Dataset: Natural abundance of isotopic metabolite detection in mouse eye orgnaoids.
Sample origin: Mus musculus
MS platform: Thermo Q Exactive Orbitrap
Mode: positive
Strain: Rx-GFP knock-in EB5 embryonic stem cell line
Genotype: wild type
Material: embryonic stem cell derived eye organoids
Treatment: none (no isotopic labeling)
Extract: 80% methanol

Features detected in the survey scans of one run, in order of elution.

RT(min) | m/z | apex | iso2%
19.61 | 153.0768 | 8.2e4 | -
19.64 | 116.0745 | 9.4e4 | -
19.66 | 132.0968 | 2.3e5 | -
19.66 | 144.9820 | 2.0e5 | -
19.66 | 184.0565 | 1.3e5 | -
19.66 | 213.1696 | 9.4e4 | -
19.66 | 130.0973 | 8.4e4 | -
19.66 | 168.0765 | 7.6e4 | -
19.69 | 218.1858 | 8.4e4 | -
19.75 | 204.2200 | 1.1e5 | -
19.75 | 180.1236 | 8.8e4 | -
19.75 | 276.1795 | 7.7e4 | -
19.77 | 412.2475 | 1.2e5 | -
19.77 | 178.1328 | 9.7e4 | -
19.77 | 168.1019 | 8.1e4 | -
19.77 | 165.0579 | 7.9e4 | -
19.83 | 75.0635 | 1.3e5 | -
19.83 | 116.0746 | 9.6e4 | -
19.83 | 141.1117 | 9.4e4 | -
19.86 | 123.0598 | 1.0e5 | -
19.86 | 158.0806 | 8.0e4 | -
19.88 | 233.1685 | 9.4e4 | -
19.91 | 123.0843 | 1.0e5 | -
19.91 | 181.0968 | 8.7e4 | -
19.91 | 262.9773 | 7.6e4 | -
19.94 | 87.0917 | 9.8e4 | -
19.94 | 168.0516 | 9.5e4 | -
19.94 | 123.1028 | 8.6e4 | -
19.94 | 186.1412 | 8.5e4 | -
19.94 | 75.0553 | 8.0e4 | -
19.99 | 99.0552 | 8.1e4 | -
20.02 | 160.1528 | 9.5e4 | -
20.02 | 201.1244 | 8.6e4 | -
20.02 | 121.0962 | 8.1e4 | -
20.10 | 60.0810 | 8.6e4 | -
20.13 | 130.1234 | 1.0e5 | -
20.13 | 114.0930 | 9.5e4 | -
20.13 | 118.0904 | 9.0e4 | -
20.16 | 260.2434 | 1.4e5 | -
20.16 | 116.0747 | 1.0e5 | -
20.19 | 181.0969 | 8.6e4 | -
20.19 | 158.0806 | 7.5e4 | -
20.21 | 168.0516 | 9.4e4 | -
20.27 | 132.1084 | 7.8e4 | -
20.30 | 218.1858 | 1.0e5 | -
20.30 | 147.0760 | 9.3e4 | -
20.30 | 131.0717 | 9.1e4 | -
20.32 | 155.1275 | 9.7e4 | -
20.32 | 142.0345 | 8.9e4 | -
20.32 | 256.1750 | 8.5e4 | -
20.32 | 276.1795 | 8.1e4 | -
20.32 | 165.0437 | 7.7e4 | -
20.35 | 143.1178 | 1.5e5 | -
20.35 | 160.1806 | 1.4e5 | -
20.35 | 167.0548 | 1.2e5 | -
20.35 | 265.0515 | 1.0e5 | -
20.35 | 181.1428 | 1.0e5 | -
20.35 | 307.0618 | 1.0e5 | -
20.35 | 132.1113 | 1.0e5 | -
20.35 | 190.1360 | 9.7e4 | -
20.35 | 165.0579 | 8.5e4 | -
20.38 | 204.2199 | 1.5e5 | -
20.38 | 140.0016 | 1.3e5 | -
20.38 | 127.0979 | 1.2e5 | -
20.38 | 196.1330 | 1.0e5 | -
20.38 | 116.0747 | 9.9e4 | -
20.38 | 174.0330 | 9.9e4 | -
20.38 | 314.2377 | 9.9e4 | -
20.40 | 144.9821 | 1.0e5 | -
20.40 | 115.1229 | 1.0e5 | -
20.40 | 155.0812 | 1.0e5 | -
20.46 | 215.2121 | 1.1e5 | -
20.46 | 132.1112 | 1.1e5 | -
20.46 | 202.0558 | 9.1e4 | -
20.49 | 116.0747 | 1.0e5 | -
20.49 | 103.0768 | 9.5e4 | -
20.49 | 165.1131 | 9.4e4 | -
20.49 | 75.0917 | 9.0e4 | -
20.49 | 180.1236 | 8.7e4 | -
20.51 | 231.1529 | 1.1e5 | -
20.51 | 178.1168 | 1.0e5 | -
20.51 | 123.0598 | 9.8e4 | -
20.54 | 143.1179 | 2.3e5 | -
20.54 | 116.0672 | 1.3e5 | -
20.54 | 232.2021 | 1.1e5 | -
20.57 | 204.1518 | 9.5e4 | -
20.65 | 130.1240 | 2.0e5 | -
20.65 | 126.0773 | 1.6e5 | -
20.65 | 178.1079 | 1.6e5 | -
20.65 | 114.0930 | 1.4e5 | -
20.65 | 75.0635 | 1.3e5 | -
20.65 | 203.1395 | 1.0e5 | -
20.65 | 146.0996 | 9.2e4 | -
20.68 | 256.1751 | 1.1e5 | -
20.68 | 131.0718 | 1.1e5 | -
20.68 | 195.1489 | 1.0e5 | -
20.68 | 145.1262 | 1.0e5 | -
20.68 | 175.1080 | 9.7e4 | -
20.70 | 153.0768 | 1.1e5 | -
20.70 | 182.1901 | 1.0e5 | -
20.70 | 177.1016 | 1.0e5 | -
20.70 | 219.1240 | 8.6e4 | -
20.73 | 105.0739 | 1.3e5 | -
20.73 | 123.0595 | 1.2e5 | -
20.73 | 180.1235 | 1.2e5 | -
20.73 | 116.0747 | 1.2e5 | -
20.79 | 161.1377 | 1.1e5 | -
20.79 | 180.1126 | 8.9e4 | -
20.84 | 208.1626 | 9.1e4 | -
